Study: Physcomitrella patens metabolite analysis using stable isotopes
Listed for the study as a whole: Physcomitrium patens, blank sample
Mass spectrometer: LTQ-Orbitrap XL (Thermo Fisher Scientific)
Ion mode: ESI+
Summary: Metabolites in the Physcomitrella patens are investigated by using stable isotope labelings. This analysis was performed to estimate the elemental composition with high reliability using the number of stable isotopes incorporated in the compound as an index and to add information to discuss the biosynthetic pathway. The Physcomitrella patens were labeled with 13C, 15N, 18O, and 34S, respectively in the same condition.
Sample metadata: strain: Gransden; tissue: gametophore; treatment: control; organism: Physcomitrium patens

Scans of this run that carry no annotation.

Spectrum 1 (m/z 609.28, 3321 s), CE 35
mz: 591.24, 531.32, 559.29, 592.30
Relative: 100, 13, 5, 3

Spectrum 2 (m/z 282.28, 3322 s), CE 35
mz: 265.22, 247.27, 248.36, 266.33, 149.21, 177.21, 163.15, 135.12, 184.20, 108.98, 198.27, 111.16, 121.13, 226.22
Relative: 100, 93, 19, 18, 11, 8, 8, 6, 6, 6, 5, 5, 5, 5

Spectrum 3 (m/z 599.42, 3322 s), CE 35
mz: 507.35, 581.40, 221.22, 563.41, 441.28, 391.27, 377.26, 580.79, 209.22, 299.34, 493.31, 365.26, 233.28, 417.31
Relative: 100, 49, 17, 9, 9, 8, 8, 7, 6, 6, 5, 5, 5, 4

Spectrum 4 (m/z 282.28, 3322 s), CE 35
mz: 266.24, 248.25, 265.61, 178.21, 150.20, 164.16, 192.31, 136.09, 213.30, 128.10, 199.30, 149.15, 95.05, 135.13
Relative: 100, 87, 16, 5, 5, 5, 4, 4, 4, 4, 3, 3, 3, 3

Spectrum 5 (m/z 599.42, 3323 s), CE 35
mz: 508.44, 507.38, 582.40, 581.36, 520.23, 221.14, 352.30, 563.36, 325.28, 237.21, 564.43, 377.22, 391.25, 365.36
Relative: 100, 82, 80, 66, 53, 40, 27, 17, 14, 14, 13, 13, 12, 11

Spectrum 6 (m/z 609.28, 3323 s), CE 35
mz: 591.29, 531.32, 592.23, 559.29
Relative: 100, 12, 5, 4

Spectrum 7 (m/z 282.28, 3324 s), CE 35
mz: 265.20, 247.25, 266.32, 248.28, 135.20, 149.21, 163.23, 177.19, 128.10, 95.16, 142.11, 122.96, 109.15, 191.12
Relative: 100, 84, 20, 15, 8, 8, 7, 6, 5, 5, 5, 5, 5, 5

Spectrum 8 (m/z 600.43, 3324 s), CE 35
mz: 507.36, 581.42, 582.43, 508.46, 221.11, 563.40, 352.37, 377.32, 441.37, 391.41, 520.24, 209.19, 365.35, 564.41
Relative: 100, 87, 65, 62, 28, 14, 13, 12, 12, 11, 10, 9, 9, 9

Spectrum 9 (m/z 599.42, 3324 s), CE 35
mz: 507.32, 581.32, 221.22, 563.38, 441.31, 391.41, 377.38, 493.22, 233.10, 365.30, 209.27, 207.21, 431.33, 281.30
Relative: 100, 57, 20, 10, 10, 8, 8, 6, 6, 5, 5, 5, 4, 4

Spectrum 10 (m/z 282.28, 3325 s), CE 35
mz: 266.14, 248.26, 150.23, 164.25, 178.30, 213.33, 136.14, 149.16, 192.19, 95.19, 199.24, 135.11, 227.24, 184.13
Relative: 100, 87, 5, 4, 4, 4, 4, 4, 3, 3, 3, 3, 3, 3

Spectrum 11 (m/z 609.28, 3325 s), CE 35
mz: 591.25, 531.34, 592.24, 559.25
Relative: 100, 13, 5, 5

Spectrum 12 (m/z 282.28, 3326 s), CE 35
mz: 265.22, 247.23, 248.25, 266.22, 163.24, 149.12, 135.13, 94.99, 177.18, 198.19, 109.16, 191.17, 212.23, 184.14
Relative: 100, 91, 19, 16, 10, 10, 8, 6, 6, 6, 6, 5, 5, 5

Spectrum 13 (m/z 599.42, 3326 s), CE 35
mz: 507.41, 581.38, 221.20, 563.37, 377.29, 391.41, 209.16, 441.35, 493.33, 431.25, 281.32, 233.16, 364.25, 401.28
Relative: 100, 57, 20, 10, 9, 8, 8, 7, 6, 6, 5, 5, 5, 5

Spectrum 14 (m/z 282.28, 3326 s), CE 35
mz: 266.14, 248.23, 150.15, 135.09, 164.28, 192.26, 149.14, 136.09, 227.28, 163.25, 178.28, 128.14, 213.23, 95.09
Relative: 100, 81, 6, 5, 4, 4, 4, 4, 4, 3, 3, 3, 3, 3

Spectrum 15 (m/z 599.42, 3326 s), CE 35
mz: 508.43, 582.40, 507.32, 581.40, 221.20, 520.20, 352.27, 563.66, 222.26, 237.32, 365.25, 564.40, 209.19, 391.31
Relative: 100, 99, 81, 64, 35, 32, 18, 15, 12, 11, 11, 10, 10, 10

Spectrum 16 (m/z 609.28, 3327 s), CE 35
mz: 591.26, 531.29, 559.33, 592.15
Relative: 100, 12, 5, 4

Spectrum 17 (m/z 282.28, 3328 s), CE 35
mz: 265.27, 247.24, 248.40, 266.33, 149.22, 163.20, 135.20, 177.18, 95.06, 191.26, 226.25, 212.22, 109.19, 198.22
Relative: 100, 87, 16, 14, 10, 9, 8, 6, 6, 5, 5, 5, 5, 5

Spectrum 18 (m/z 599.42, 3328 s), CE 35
mz: 507.30, 581.34, 221.17, 563.52, 391.30, 233.24, 377.27, 441.43, 209.25, 431.34, 299.28, 373.34, 493.33, 365.32
Relative: 100, 68, 23, 10, 8, 7, 7, 6, 6, 6, 5, 5, 5, 5

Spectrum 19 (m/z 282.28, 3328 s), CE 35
mz: 266.15, 248.21, 164.14, 178.29, 150.14, 135.18, 149.17, 192.20, 213.30, 136.20, 227.26, 185.21, 95.06, 171.27
Relative: 100, 84, 5, 4, 4, 4, 4, 4, 3, 3, 3, 3, 3, 3

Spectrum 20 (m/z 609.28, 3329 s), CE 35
mz: 591.25, 531.28, 559.26, 592.26
Relative: 100, 12, 4, 4

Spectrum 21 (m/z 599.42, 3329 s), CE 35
mz: 508.35, 507.38, 582.38, 581.38, 520.27, 221.14, 352.33, 564.41, 377.39, 392.43, 365.31, 442.41, 209.21, 300.27
Relative: 100, 80, 77, 52, 30, 30, 16, 15, 13, 11, 10, 10, 9, 8

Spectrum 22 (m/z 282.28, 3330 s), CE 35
mz: 265.18, 247.26, 266.25, 248.31, 149.19, 163.12, 177.27, 135.14, 95.16, 109.13, 191.21, 212.24, 111.12, 97.07
Relative: 100, 91, 19, 14, 10, 9, 8, 7, 7, 6, 6, 5, 5, 5

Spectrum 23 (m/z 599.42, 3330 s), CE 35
mz: 507.33, 581.30, 221.19, 563.38, 377.32, 391.34, 441.39, 431.35, 233.24, 364.23, 299.23, 281.27, 582.17, 209.29
Relative: 100, 63, 19, 13, 10, 8, 6, 5, 5, 4, 4, 4, 4, 4

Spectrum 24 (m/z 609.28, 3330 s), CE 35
mz: 591.23, 531.31, 592.32, 559.25
Relative: 100, 12, 4, 4

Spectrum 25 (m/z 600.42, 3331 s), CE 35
mz: 582.36, 508.40, 507.41, 221.16, 581.47, 520.29, 564.34, 352.37, 222.36, 442.35, 378.31, 286.16, 391.28, 207.16
Relative: 100, 98, 62, 35, 34, 33, 17, 14, 12, 12, 10, 10, 10, 9

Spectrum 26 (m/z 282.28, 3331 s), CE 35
mz: 266.16, 248.27, 247.65, 150.17, 164.26, 135.10, 178.23, 199.33, 149.10, 213.24, 163.20, 95.09, 136.15, 227.27
Relative: 100, 77, 7, 5, 5, 4, 4, 3, 3, 3, 3, 3, 2, 2

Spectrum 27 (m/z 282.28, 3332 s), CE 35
mz: 265.18, 247.27, 266.26, 248.32, 149.21, 177.22, 135.10, 163.24, 95.13, 191.16, 184.24, 109.01, 212.26, 170.19
Relative: 100, 98, 19, 16, 11, 7, 7, 7, 7, 6, 6, 5, 5, 5

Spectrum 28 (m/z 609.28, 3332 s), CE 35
mz: 591.27, 531.27, 559.28, 592.21
Relative: 100, 12, 4, 3

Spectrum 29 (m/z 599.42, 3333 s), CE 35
mz: 507.31, 581.34, 221.20, 563.42, 441.38, 377.19, 391.40, 209.16, 525.26, 233.21, 207.20, 427.28, 299.29, 365.34
Relative: 100, 72, 23, 11, 9, 7, 7, 7, 5, 5, 4, 4, 4, 4

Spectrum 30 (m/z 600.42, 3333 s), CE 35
mz: 508.27, 582.45, 520.43, 507.32, 221.09, 581.38, 352.31, 564.44, 299.25, 222.29, 365.41, 432.39, 494.14, 454.21
Relative: 100, 89, 42, 37, 31, 23, 16, 12, 12, 11, 11, 10, 9, 9

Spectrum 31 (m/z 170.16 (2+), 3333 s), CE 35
mz: 252.22, 238.23, 59.00, 280.27, 58.07, 60.04, 253.28, 266.31, 140.66, 281.30, 114.13, 210.23, 239.24, 112.50
Relative: 100, 46, 38, 34, 29, 19, 16, 12, 11, 10, 7, 7, 5, 3

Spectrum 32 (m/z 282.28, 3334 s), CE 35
mz: 265.24, 247.23, 266.17, 248.25, 135.18, 149.14, 163.09, 177.15, 134.05, 95.02, 191.21, 151.16, 212.25, 97.15
Relative: 100, 80, 20, 17, 9, 9, 8, 6, 5, 5, 5, 5, 5, 5

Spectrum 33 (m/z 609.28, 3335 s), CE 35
mz: 591.24, 531.32, 559.27, 592.19
Relative: 100, 12, 5, 3

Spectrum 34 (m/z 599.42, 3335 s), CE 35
mz: 507.37, 581.45, 221.07, 563.41, 441.27, 391.38, 377.25, 207.26, 580.62, 401.38, 364.43, 299.32, 365.22, 373.29
Relative: 100, 61, 22, 12, 8, 8, 8, 6, 6, 5, 5, 5, 5, 4

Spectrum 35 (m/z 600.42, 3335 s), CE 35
mz: 508.39, 582.41, 507.64, 221.09, 520.27, 581.48, 564.42, 222.20, 352.37, 299.31, 365.35, 391.36, 442.37, 237.24
Relative: 100, 86, 64, 31, 31, 23, 14, 14, 13, 11, 11, 10, 10, 9

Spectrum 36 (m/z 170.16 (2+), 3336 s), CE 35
mz: 252.17, 238.26, 58.99, 280.27, 58.03, 60.01, 253.32, 140.64, 281.21, 266.20, 239.31, 114.12, 210.10, 182.13
Relative: 100, 50, 39, 33, 28, 16, 16, 14, 11, 11, 7, 6, 4, 4

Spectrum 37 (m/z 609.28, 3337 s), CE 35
mz: 591.24, 592.26, 531.33, 532.29, 559.29, 547.36, 579.34, 560.28
Relative: 100, 33, 14, 6, 5, 3, 2, 2

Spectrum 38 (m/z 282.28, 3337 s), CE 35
mz: 265.21, 247.29, 134.15, 163.24, 135.15, 149.11, 177.18, 198.33, 109.06, 184.24, 191.26, 95.12, 226.35, 123.14
Relative: 100, 85, 9, 8, 7, 7, 7, 6, 5, 5, 5, 4, 4, 4

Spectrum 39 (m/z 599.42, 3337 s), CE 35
mz: 507.36, 581.42, 221.19, 563.51, 580.79, 391.29, 441.40, 493.32, 359.29, 209.22, 377.25, 299.34, 233.28, 207.14
Relative: 100, 57, 31, 13, 12, 10, 8, 7, 7, 6, 6, 6, 5, 5

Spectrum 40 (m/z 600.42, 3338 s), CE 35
mz: 508.44, 582.43, 507.29, 520.32, 581.44, 221.15, 564.56, 391.37, 352.50, 377.30, 209.28, 392.34, 365.23, 454.34
Relative: 100, 87, 53, 40, 38, 33, 14, 13, 12, 9, 9, 9, 9, 9

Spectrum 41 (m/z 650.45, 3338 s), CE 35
mz: 593.30, 591.42, 184.16, 619.32, 590.36, 632.38, 533.43, 394.28, 575.37, 631.51, 601.12, 633.28
Relative: 100, 61, 52, 10, 8, 5, 5, 4, 3, 3, 2, 2

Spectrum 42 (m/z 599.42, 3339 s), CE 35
mz: 507.33, 581.35, 221.12, 582.34, 508.41, 563.25, 580.48, 391.13, 377.35, 233.17, 209.19, 441.33, 287.25, 299.23
Relative: 100, 71, 35, 22, 21, 15, 13, 11, 10, 9, 9, 9, 8, 7

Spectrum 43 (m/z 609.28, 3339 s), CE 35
mz: 591.27, 531.32, 559.33, 592.26
Relative: 100, 13, 4, 4

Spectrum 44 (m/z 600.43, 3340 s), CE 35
mz: 508.32, 582.46, 221.16, 507.28, 520.32, 581.59, 564.42, 352.23, 378.48, 391.25, 325.36, 365.21, 377.35, 392.46
Relative: 100, 77, 48, 48, 44, 34, 19, 16, 11, 11, 10, 10, 10, 10

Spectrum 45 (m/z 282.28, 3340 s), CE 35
mz: 265.23, 247.25, 134.17, 149.08, 163.21, 211.27, 177.23, 135.20, 184.15, 198.23, 191.27, 95.10, 212.28, 156.24
Relative: 100, 84, 13, 9, 7, 6, 6, 6, 5, 5, 5, 5, 5, 4

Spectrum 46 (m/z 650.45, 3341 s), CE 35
mz: 593.41, 184.18, 591.34, 590.27, 619.31, 632.50, 631.56, 601.26, 394.34, 633.49, 614.61, 496.34, 547.22, 587.33
Relative: 100, 64, 56, 14, 10, 9, 5, 4, 4, 4, 3, 3, 3, 3

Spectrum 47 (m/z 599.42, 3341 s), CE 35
mz: 507.33, 581.37, 221.25, 582.38, 580.65, 508.46, 563.41, 377.25, 441.39, 391.32, 365.35, 209.33, 233.19, 431.34
Relative: 100, 73, 37, 30, 24, 21, 17, 11, 11, 10, 7, 7, 6, 6

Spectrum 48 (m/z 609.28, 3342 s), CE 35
mz: 591.27, 531.25, 559.26, 592.22
Relative: 100, 13, 5, 4

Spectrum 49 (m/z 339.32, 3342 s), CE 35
mz: 280.24, 210.18, 252.32, 224.21, 321.18
Relative: 100, 40, 10, 2, 2

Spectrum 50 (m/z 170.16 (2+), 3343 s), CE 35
mz: 252.25, 238.17, 59.03, 280.26, 58.01, 253.29, 60.13, 281.24, 266.24, 114.12, 140.63, 239.37, 210.19, 226.25
Relative: 100, 43, 42, 31, 29, 16, 15, 11, 10, 8, 7, 5, 4, 4

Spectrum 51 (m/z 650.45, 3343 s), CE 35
mz: 184.07, 593.30, 591.42, 590.28, 619.24, 601.23, 631.92, 533.37, 589.12, 633.16, 604.36, 632.53, 605.45, 575.43
Relative: 100, 74, 50, 16, 13, 10, 8, 7, 7, 7, 6, 5, 5, 4

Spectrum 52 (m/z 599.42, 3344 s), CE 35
mz: 507.36, 581.31, 221.16, 508.39, 582.34, 563.27, 580.43, 506.65, 391.35, 493.46, 549.24, 299.23, 440.76, 377.28
Relative: 100, 78, 36, 26, 20, 20, 16, 14, 10, 7, 7, 7, 6, 6

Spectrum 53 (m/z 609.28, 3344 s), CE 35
mz: 591.27, 531.34, 592.23, 559.27
Relative: 100, 12, 5, 4

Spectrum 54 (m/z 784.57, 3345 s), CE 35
mz: 493.33, 505.43, 533.14, 653.51, 521.30, 331.45, 725.62, 727.69, 744.28, 481.70, 387.35, 739.43, 699.56, 649.42
Relative: 100, 63, 39, 35, 32, 26, 24, 23, 23, 23, 22, 19, 18, 18

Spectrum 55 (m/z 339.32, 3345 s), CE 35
mz: 280.26, 210.19, 252.28, 224.30
Relative: 100, 38, 11, 3

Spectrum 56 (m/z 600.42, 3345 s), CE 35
mz: 508.33, 582.38, 520.26, 507.35, 221.13, 352.29, 564.29, 237.29, 222.20, 392.35, 583.34, 286.23, 490.44, 365.42
Relative: 100, 74, 40, 32, 26, 19, 18, 10, 10, 10, 9, 9, 9, 8

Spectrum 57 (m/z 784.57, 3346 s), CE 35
mz: 587.52, 749.33, 748.35, 731.56, 765.46, 505.28, 730.86, 766.43, 585.16, 586.38, 713.49, 603.36, 764.49, 715.24
Relative: 100, 82, 19, 17, 16, 12, 12, 12, 11, 11, 10, 10, 10, 9

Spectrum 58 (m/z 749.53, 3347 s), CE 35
mz: 587.47, 731.50, 713.44, 695.43
Relative: 100, 5, 5, 3

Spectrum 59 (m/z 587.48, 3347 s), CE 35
mz: 569.43, 495.53, 489.42, 477.46, 513.46, 503.31, 475.49, 397.39, 517.36, 461.30, 551.43, 531.58, 383.36, 411.43
Relative: 100, 40, 17, 12, 11, 11, 10, 6, 5, 5, 5, 4, 3, 3

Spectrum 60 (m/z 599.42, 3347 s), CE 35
mz: 507.46, 581.39, 221.17, 563.37, 441.45, 391.37, 299.15, 582.37, 493.07, 401.31, 427.46, 545.44, 365.27, 541.51
Relative: 100, 66, 33, 13, 11, 10, 8, 8, 5, 4, 4, 4, 4, 4

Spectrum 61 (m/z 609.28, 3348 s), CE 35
mz: 591.27, 531.25, 592.24, 559.26
Relative: 100, 12, 5, 5

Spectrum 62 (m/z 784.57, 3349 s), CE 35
mz: 587.50, 749.33, 731.55, 748.43, 715.45, 747.41, 766.54, 765.51, 695.14, 733.06, 712.90, 569.62, 717.49, 677.50
Relative: 100, 75, 19, 12, 8, 8, 7, 7, 7, 6, 5, 5, 4, 4

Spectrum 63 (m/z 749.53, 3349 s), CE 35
mz: 587.43, 731.54, 713.56, 695.53, 677.49
Relative: 100, 6, 4, 4, 2

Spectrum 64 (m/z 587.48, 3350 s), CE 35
mz: 569.38, 495.45, 477.54, 489.43, 503.42, 475.52, 513.45, 517.43, 531.49, 551.37, 397.31, 461.46, 471.39, 457.44
Relative: 100, 44, 17, 16, 11, 10, 10, 6, 5, 5, 5, 5, 4, 3

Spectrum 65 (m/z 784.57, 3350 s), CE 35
mz: 767.44, 493.45, 533.44, 505.23, 613.85, 736.27, 697.69, 725.44, 735.40, 584.31, 671.21, 521.17, 700.17, 711.71
Relative: 100, 91, 62, 52, 45, 44, 37, 35, 34, 32, 31, 30, 28, 25

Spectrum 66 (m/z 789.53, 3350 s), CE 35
mz: 493.30, 537.33, 494.31, 538.32
Relative: 100, 35, 9, 4

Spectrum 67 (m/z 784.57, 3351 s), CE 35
mz: 587.51, 749.34, 731.27, 748.62, 713.60, 765.32, 586.73, 695.22, 569.52, 603.41, 733.24, 750.89, 677.50, 747.32
Relative: 100, 87, 28, 19, 10, 10, 9, 8, 7, 7, 6, 5, 5, 5

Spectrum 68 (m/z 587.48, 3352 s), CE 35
mz: 569.41, 495.44, 489.44, 477.35, 475.39, 513.38, 503.35, 531.51, 397.36, 461.43, 517.37, 471.48, 379.45, 551.55
Relative: 100, 38, 16, 15, 12, 11, 10, 6, 6, 5, 5, 5, 4, 4

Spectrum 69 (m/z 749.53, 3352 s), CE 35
mz: 587.46, 731.51, 713.47, 695.36
Relative: 100, 6, 5, 3

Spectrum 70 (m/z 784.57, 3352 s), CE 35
mz: 767.37, 724.41, 521.50, 474.46, 493.21, 704.30, 672.25, 671.40, 634.67, 533.08, 669.44, 725.61, 667.44, 755.93
Relative: 100, 34, 31, 24, 22, 21, 20, 19, 19, 19, 18, 17, 16, 15

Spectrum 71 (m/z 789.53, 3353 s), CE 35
mz: 493.27, 537.33, 494.35, 538.39, 771.33
Relative: 100, 38, 9, 4, 3

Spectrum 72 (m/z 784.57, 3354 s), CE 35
mz: 587.46, 749.44, 731.20, 748.68, 586.86, 765.18, 766.28, 569.42, 715.13, 712.93, 747.24, 717.27, 723.29, 621.10
Relative: 100, 62, 35, 27, 16, 13, 8, 7, 6, 5, 5, 5, 5, 5

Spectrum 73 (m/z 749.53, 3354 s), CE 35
mz: 587.42, 731.44, 713.66, 695.41
Relative: 100, 7, 5, 3

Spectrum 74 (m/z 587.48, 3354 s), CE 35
mz: 569.39, 495.52, 489.40, 477.35, 475.45, 513.47, 503.33, 397.43, 531.41, 517.41, 551.51, 471.35, 383.36, 461.40
Relative: 100, 42, 15, 13, 12, 11, 10, 8, 6, 5, 5, 5, 3, 3

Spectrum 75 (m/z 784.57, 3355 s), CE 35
mz: 767.38, 725.51, 668.32, 507.46, 623.61, 711.20, 739.49, 460.49, 727.72, 683.86, 431.37, 593.35, 645.55, 743.49
Relative: 100, 77, 60, 56, 50, 49, 46, 45, 45, 39, 33, 32, 32, 29

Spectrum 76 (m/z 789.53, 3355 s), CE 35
mz: 493.29, 537.38, 494.27, 538.40
Relative: 100, 39, 8, 4

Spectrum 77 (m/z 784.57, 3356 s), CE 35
mz: 587.46, 749.32, 731.42, 748.70, 569.36, 766.54, 765.32, 713.46, 695.12, 603.18, 730.71, 764.56, 747.47, 677.49
Relative: 100, 51, 30, 10, 9, 8, 7, 7, 6, 5, 4, 4, 3, 3

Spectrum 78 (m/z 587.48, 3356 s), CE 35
mz: 569.48, 495.44, 489.45, 477.52, 503.42, 475.47, 513.49, 397.38, 531.41, 551.58, 517.44, 383.40, 471.45, 411.39
Relative: 100, 45, 18, 13, 12, 10, 10, 6, 5, 5, 5, 4, 4, 4

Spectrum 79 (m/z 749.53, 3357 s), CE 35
mz: 587.45, 731.51, 713.46, 695.52
Relative: 100, 5, 5, 3

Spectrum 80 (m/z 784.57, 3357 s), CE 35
mz: 505.27, 697.56, 676.13, 767.64, 601.80, 683.75, 493.05, 646.20, 311.80, 725.70, 293.51, 557.72, 451.91, 371.41
Relative: 100, 64, 62, 59, 48, 44, 41, 36, 33, 31, 31, 31, 28, 28

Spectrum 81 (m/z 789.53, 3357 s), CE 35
mz: 493.27, 537.35, 494.41, 538.48, 771.34
Relative: 100, 39, 10, 4, 2

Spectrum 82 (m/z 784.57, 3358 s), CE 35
mz: 587.46, 749.31, 731.13, 748.57, 765.50, 764.36, 603.42, 713.26, 731.77, 725.43, 620.89, 589.46, 695.31, 766.41
Relative: 100, 56, 28, 21, 13, 6, 6, 5, 5, 5, 5, 5, 4, 4

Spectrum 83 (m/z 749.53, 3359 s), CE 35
mz: 587.42, 731.46, 713.46, 695.46, 677.46
Relative: 100, 6, 5, 3, 2

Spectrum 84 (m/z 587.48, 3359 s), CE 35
mz: 569.42, 495.45, 489.43, 477.45, 475.40, 513.53, 503.32, 397.35, 531.52, 551.56, 471.40, 517.40, 461.46, 457.35
Relative: 100, 44, 18, 15, 12, 10, 10, 6, 5, 5, 5, 4, 4, 3

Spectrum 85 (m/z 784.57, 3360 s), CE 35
mz: 767.50, 493.32, 749.71, 623.73, 736.33, 335.24, 543.46, 753.95, 305.32, 600.18, 732.01, 740.02, 505.55, 717.14
Relative: 100, 44, 44, 34, 29, 27, 26, 26, 21, 20, 20, 19, 18, 16

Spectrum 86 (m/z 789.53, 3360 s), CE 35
mz: 493.29, 537.35, 494.38, 538.33
Relative: 100, 40, 8, 4

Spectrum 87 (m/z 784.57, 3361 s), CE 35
mz: 587.55, 749.40, 731.26, 748.57, 586.93, 765.26, 766.32, 603.31, 767.48, 621.22, 695.38, 569.65, 716.60, 733.31
Relative: 100, 70, 25, 21, 14, 13, 12, 11, 9, 9, 8, 7, 7, 7

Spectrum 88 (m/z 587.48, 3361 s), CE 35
mz: 569.42, 495.42, 489.41, 477.42, 503.40, 475.42, 513.47, 551.52, 397.32, 471.42, 461.42, 517.46, 485.45, 531.58
Relative: 100, 42, 16, 15, 11, 10, 10, 7, 6, 4, 4, 4, 4, 4

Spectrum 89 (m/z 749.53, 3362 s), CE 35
mz: 587.45, 731.45, 713.57, 695.50
Relative: 100, 6, 4, 3

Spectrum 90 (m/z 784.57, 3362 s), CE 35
mz: 767.39, 505.28, 521.49, 725.81, 768.37, 739.59, 533.34, 753.27, 623.32, 700.77, 685.86, 476.26, 643.03, 421.19
Relative: 100, 42, 33, 31, 29, 28, 26, 23, 22, 19, 18, 17, 16, 16

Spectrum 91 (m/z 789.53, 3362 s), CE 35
mz: 493.30, 537.39, 494.29, 538.43, 771.36
Relative: 100, 43, 9, 3, 2
